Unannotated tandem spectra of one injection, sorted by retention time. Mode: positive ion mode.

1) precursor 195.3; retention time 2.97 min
195.3   100
138.2   63
114.1   46
89.1   37
195.3   18
73.0   13
132.1   11
133.2   10
110.2   10
91.0   10
72.0   9
113.1   8
110.1   8
136.2   6

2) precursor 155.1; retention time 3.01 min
155.3   100
73.1   56
114.1   41
73.0   38
91.0   36
132.1   27
55.1   11
109.1   8
83.2   7
114.2   4
155.1   3
97.2   2
67.1   2
109.2   2

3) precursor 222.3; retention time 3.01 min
222.3   100
112.1   61
58.1   55
119.2   54
140.1   39
178.3   39
135.2   36
181.3   34
163.2   32
222.4   30
91.1   27
158.1   23
130.1   13
118.2   11

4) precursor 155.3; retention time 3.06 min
155.3   100
73.1   61
114.1   24
91.0   20
73.0   20
132.1   16
55.1   11
83.2   7
109.1   5
114.2   4
155.1   2
95.1   2

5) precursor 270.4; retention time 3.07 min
270.4   100
173.5   26
119.2   20
270.5   9
134.2   8
212.3   7
224.4   3
182.3   3
95.2   3
137.1   3
178.7   3
81.7   3
125.2   3
107.2   2

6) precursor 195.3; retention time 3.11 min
195.3   100
138.2   77
89.1   50
114.1   34
132.1   22
110.1   18
195.3   18
73.0   14
133.2   13
91.0   12
110.2   11
173.5   10
72.0   9
113.1   9

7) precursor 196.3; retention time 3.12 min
114.1   100
73.0   37
91.0   22
196.3   20
132.1   20
178.3   6
179.3   5

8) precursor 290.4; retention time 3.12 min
138.2   100
144.2   25
126.2   20
168.2   17
186.3   16
96.1   7
98.2   7
84.1   5
290.4   4
109.1   3

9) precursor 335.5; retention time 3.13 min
138.2   100
290.4   44
186.3   40
168.2   33
144.2   21
126.2   17
335.5   7
173.5   7
84.1   6
291.4   6
205.5   5
86.2   5
139.2   5
132.2   5

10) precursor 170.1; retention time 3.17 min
115.1   100
129.1   34
56.0   30
147.1   28
170.3   11
138.1   9
147.1   9
124.2   6
97.1   6
152.2   5
170.2   4
170.3   3
170.1   3

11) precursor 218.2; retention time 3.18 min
177.1   100
115.1   54
218.4   18
97.1   17
195.2   13
56.0   13
133.1   12
136.1   11
105.1   7
173.5   5
218.3   5
129.1   3
60.1   3

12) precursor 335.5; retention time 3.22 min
138.2   100
186.3   53
290.4   46
168.2   30
144.2   29
126.2   21
173.5   12
84.1   7
139.2   6
86.2   4
291.4   4
127.2   4
123.2   4
131.9   4

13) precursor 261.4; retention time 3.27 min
86.2   100
87.2   66
133.2   56
132.2   54
84.1   50
199.3   26
85.1   25
245.4   24
130.2   15
131.2   9
198.3   5
142.2   4
170.3   4
173.5   3

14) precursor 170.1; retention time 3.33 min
115.1   100
129.1   33
56.0   30
147.1   22
170.3   13
138.1   9
147.1   7
97.1   5
170.3   4

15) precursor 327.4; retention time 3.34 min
327.4   100
99.1   43
233.3   18
153.2   15
95.1   14
173.5   11
251.3   9
173.5   9
264.1   8
146.9   8
281.2   8
95.1   7
327.6   7
327.6   6

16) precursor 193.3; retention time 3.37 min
193.3   100
108.1   30
176.3   21
148.3   15
173.5   10
59.1   9
87.1   6
135.2   6
170.1   6
193.3   5
175.3   5
133.2   5
152.1   5
71.0   5

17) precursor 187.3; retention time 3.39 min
187.3   100
124.2   25
170.3   17
169.3   16
79.1   13
88.1   11
152.3   9
81.2   8
107.2   7
113.2   6
82.1   6
55.1   5
120.1   4
83.2   4

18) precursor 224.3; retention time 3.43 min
114.1   100
224.4   73
132.1   57
160.1   56
93.2   51
165.2   35
142.1   33
121.2   21
79.1   15
58.1   12
73.0   12
91.1   9
156.1   8
57.0   7

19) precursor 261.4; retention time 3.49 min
72.2   100
132.2   80
84.1   41
244.4   14
261.4   12
184.3   12
130.2   11
198.3   10
86.2   8
170.3   7
55.1   5

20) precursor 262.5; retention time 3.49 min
262.5   100
72.2   24
149.3   22
132.2   11
133.2   11
114.2   9
262.4   8
262.5   7
84.1   7
73.2   6
245.4   4
85.1   4
173.5   3
72.1   3

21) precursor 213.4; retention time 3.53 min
73.1   100
213.4   56
95.2   21
141.2   20
173.2   16
150.1   16
123.2   15
85.0   11
81.2   9
132.1   8
150.1   8
195.3   8
132.1   7
91.0   6

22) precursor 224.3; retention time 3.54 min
114.1   100
224.4   84
160.1   57
93.2   53
132.1   52
165.2   34
142.1   34
121.2   23
79.1   17
58.1   11
73.0   11
155.1   9
91.1   9
156.1   8

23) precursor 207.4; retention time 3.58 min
85.0   100
103.1   23
144.1   17
89.1   15
126.1   14
207.3   13
173.5   12
121.1   9
207.4   9
57.1   7
162.2   4
190.3   4
116.1   3
55.1   3

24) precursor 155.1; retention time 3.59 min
155.3   100
73.0   84
91.0   76
114.1   72
132.1   63
73.1   46
114.2   23
109.1   15
95.1   8
55.1   8
155.2   8
155.1   6
155.3   6
83.2   5

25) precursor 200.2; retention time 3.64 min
115.1   100
56.0   43
136.1   24
159.1   20
154.1   19
177.1   12
138.1   8
126.1   7
91.0   7
108.1   6
73.0   6
97.1   6
129.1   5
147.1   4

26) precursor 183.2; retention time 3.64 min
85.0   100
118.1   35
117.1   29
103.1   26
173.5   13
121.1   11
126.1   10
144.1   10
146.8   9
121.1   9
71.1   8
115.2   8
114.3   8
107.2   7

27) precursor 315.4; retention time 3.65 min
149.2   100
105.1   26
173.5   24
150.2   5
232.8   4
212.1   4
229.3   4
63.5   4
130.6   4
82.4   4
60.1   4
187.7   4
81.6   4
69.7   4

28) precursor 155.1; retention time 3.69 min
114.1   100
155.3   100
73.0   82
91.0   70
73.1   52
132.1   50
155.3   20
97.2   18
114.2   16
109.1   14
95.2   12
95.1   9
69.1   9
81.2   8

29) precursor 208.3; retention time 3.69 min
85.0   100
208.3   68
162.3   24
103.1   22
190.3   19
126.1   16
144.1   15
121.1   9
107.2   4
149.2   4
108.2   4
57.0   3

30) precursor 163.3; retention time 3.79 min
163.3   100
105.1   17
148.2   11
163.2   7
103.2   3
79.1   3
95.1   3
91.1   3
57.1   3
163.2   2
121.2   2
163.2   2
135.2   2
68.7   2

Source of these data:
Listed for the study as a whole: Synechococcus, environmental samples
Acquired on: Orbitrap ID-X
Study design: Interlaboratory comparison of LC-MS analysis of marine dissolved organic matter and algal extracts. Samples include algal extracts (A), a mixture (M), and dilutions/mixtures thereof, with blanks and QC mixes measured in triplicate in positive mode.
Method: Orbitrap ID-X, positive mode, MS2
Extract: PPL solid-phase extraction
Material: algal extract
Title: DOM Interlab-LCMS 2021 - lab13
